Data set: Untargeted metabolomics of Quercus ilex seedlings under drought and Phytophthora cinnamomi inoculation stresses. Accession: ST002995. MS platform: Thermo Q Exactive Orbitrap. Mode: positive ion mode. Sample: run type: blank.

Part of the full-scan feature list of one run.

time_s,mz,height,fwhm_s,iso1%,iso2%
787,129.9795,1.2e7,14,-,-
787,143.9587,8.5e6,13,-,-
787,88.9681,6.3e6,10,-,-
787,184.9851,6.2e6,12,-,-
787,159.9689,5.5e6,10,-,-
787,131.9749,5.0e6,13,-,-
787,233.0094,3.9e6,19,-,-
787,230.8893,3.7e6,9,-,-
787,160.9896,2.2e6,10,-,-
787,118.9788,2.2e8,11,-,-
787,130.9873,9.9e6,13,-,-
787,122.9746,7.7e6,12,-,-
787,134.9583,5.9e6,7,-,-
787,225.9557,5.5e6,11,-,-
787,279.0521,2.9e6,8,-,-
787,186.9807,2.7e6,12,-,-
787,143.9965,2.6e6,145,-,-
787,263.0797,2.3e6,14,-,-
787,262.9157,1.7e7,9,5,-
787,165.9845,1.1e7,10,-,-
787,121.9869,6.7e6,13,-,-
787,121.0169,6.7e6,137,-,-
787,159.9819,6.4e6,12,-,-
787,160.9528,5.5e6,10,-,-
787,102.9700,4.8e6,8,-,-
787,152.0053,4.4e6,10,-,-
788,177.9802,1.5e7,14,5,-
788,130.9627,1.3e7,10,-,-
788,178.9997,9.4e6,11,-,-
788,174.9878,6.5e6,10,-,-
788,145.9541,3.1e6,11,-,-
788,191.0229,2.7e6,15,-,-
788,147.1013,2.7e6,13,-,-
788,86.9524,5.6e6,11,-,-
788,647.4574,3.8e6,4,41,-
788,120.9943,3.6e6,10,-,-
788,208.0110,2.4e6,11,-,-
788,164.9842,5.4e8,9,3,1
788,151.0049,1.9e8,11,4,-
788,192.9791,1.4e7,10,-,-
788,168.9798,1.2e7,13,-,-
788,145.9896,5.5e6,10,-,-
788,134.9583,5.5e6,5,-,-
788,206.0107,2.4e6,8,-,-
789,162.9886,3.1e7,10,4,-
789,197.0103,1.1e7,10,5,39
789,142.9617,2.9e6,9,-,-
789,179.9778,2.7e6,12,-,-
789,160.0052,2.9e7,10,4,-
789,182.9848,8.6e6,10,-,-
789,310.9141,5.8e6,8,-,-
789,250.9918,4.9e6,9,-,-
789,184.9292,4.9e6,10,-,-
789,174.9847,3.0e6,10,-,-
789,132.9580,1.9e8,10,2,1
789,173.9845,1.6e8,10,-,-
789,127.9791,4.2e7,10,4,-
789,230.9347,5.8e6,11,-,-
789,155.0290,5.5e6,10,-,-
789,100.9316,5.4e6,10,-,-
789,119.9792,5.0e6,11,-,-
789,141.0499,3.8e6,13,-,-
790,141.9584,7.9e7,10,3,-
790,278.8880,7.3e6,8,-,-
790,119.9821,5.0e6,11,-,-
790,135.0229,4.1e6,7,-,-
790,125.9838,2.7e6,10,-,-
790,286.8822,2.5e6,7,-,-
790,146.9736,7.2e6,10,-,-
790,133.9584,4.7e6,10,-,-
790,280.9400,3.9e6,9,-,-
790,270.9098,2.4e6,9,-,-
790,116.1068,2.3e6,64,-,-
790,153.0699,2.0e7,7,5,-
790,216.9555,1.5e7,11,-,-
790,294.9193,1.5e7,9,5,-
790,149.0024,1.0e7,8,-,-
790,171.9890,9.5e6,11,-,-
790,149.0230,4.3e6,15,-,-
790,317.1144,3.9e6,12,-,-
790,164.9915,3.5e6,10,-,-
790,318.9084,3.4e6,7,-,-
790,111.0203,3.1e6,19,-,-
790,193.9297,3.0e6,11,-,-
790,167.0491,5.8e6,7,-,-
790,131.9611,3.9e6,19,-,-
791,140.9522,2.1e7,8,-,-
791,183.9755,5.7e6,10,12,68
791,88.0836,5.1e6,138,-,-
791,181.0283,9.4e6,14,-,-
791,181.9785,9.1e6,11,-,-
792,172.9784,6.5e7,10,-,-
792,174.9752,3.8e7,8,13,65
792,149.9525,5.2e6,10,-,-
792,151.9494,3.0e6,8,-,-
792,87.0803,8.9e7,6,-,-
792,101.0959,4.6e7,137,7,-
792,75.0439,1.3e7,57,-,-
792,142.9492,1.1e7,9,16,69
792,163.9872,9.9e6,18,-,-
793,158.9637,1.7e7,3,-,-
793,87.0803,7.7e7,3,-,-
793,235.0096,3.1e6,3,-,-
794,216.9991,1.9e7,3,4,-
794,249.0252,1.2e7,3,6,-
794,154.9553,6.4e6,3,-,-
794,214.9892,2.8e6,2,-,-
794,163.9556,2.8e6,6,-,-
794,225.9993,2.6e6,3,-,-
794,127.0152,2.2e6,2,-,-
795,73.0646,1.0e7,10,6,-
796,262.9157,2.2e6,3,-,-
796,164.9842,1.9e8,10,-,-
796,139.0543,1.3e7,13,4,-
796,295.9273,2.8e6,7,-,-
798,182.0232,2.0e7,9,-,-
798,164.9809,3.2e6,3,-,-
798,149.9971,1.3e7,11,6,-
798,153.0335,5.3e6,15,5,-
799,171.9787,2.5e6,7,-,-
799,126.9812,6.6e6,7,3,45
799,119.9866,6.8e6,15,4,-
800,194.0072,4.8e6,14,-,-
800,164.9801,4.2e6,27,-,-
800,135.9816,7.6e6,13,-,-
800,168.0076,5.1e6,19,-,-
801,346.8906,2.7e6,12,-,-
801,196.0027,7.8e7,14,3,1
801,131.0102,7.7e6,17,-,-
801,205.0028,3.4e6,28,-,-
801,137.9798,3.2e6,11,-,-
801,173.0285,5.3e7,19,-,-
801,146.9800,6.5e6,17,-,-
801,247.9738,6.4e6,12,-,-
801,172.0322,5.2e6,18,-,-
801,210.0181,4.0e6,17,-,-
801,175.0253,3.8e6,20,-,-
802,98.9841,4.8e7,2,-,-
802,136.9894,3.2e7,20,-,-
802,125.0387,1.3e7,23,-,-
802,144.9819,1.5e7,16,-,-
802,171.0331,6.1e6,17,-,-
802,98.9840,5.2e7,1,-,-
803,174.0283,3.9e6,19,-,-
803,215.9478,1.7e7,18,2,-
804,282.9061,3.0e6,22,-,-
805,163.9763,1.3e8,33,-,-
805,98.9840,6.0e7,10,-,-
805,230.9348,1.0e7,21,-,-
805,161.9810,8.3e6,32,-,-
805,313.9244,2.3e6,15,-,-
805,261.9531,5.1e6,20,-,-
805,238.9790,4.7e6,20,-,-
807,281.8983,2.4e6,39,-,-
811,149.0119,8.5e6,3,-,-
812,177.9920,1.4e7,39,4,-
815,149.0119,4.1e6,2,-,-
818,98.9840,5.3e7,6,-,-
819,149.0119,2.8e6,9,-,-
831,107.0490,3.0e6,2,-,-
838,98.9840,4.5e7,2,-,-
842,98.9840,4.3e7,2,-,-
854,98.9840,4.2e7,4,-,-
856,98.9840,4.3e7,2,-,-
863,98.9840,3.9e7,2,-,-
870,98.9840,3.7e7,2,-,-
880,98.9840,3.3e7,2,-,-
885,98.9840,3.4e7,2,-,-
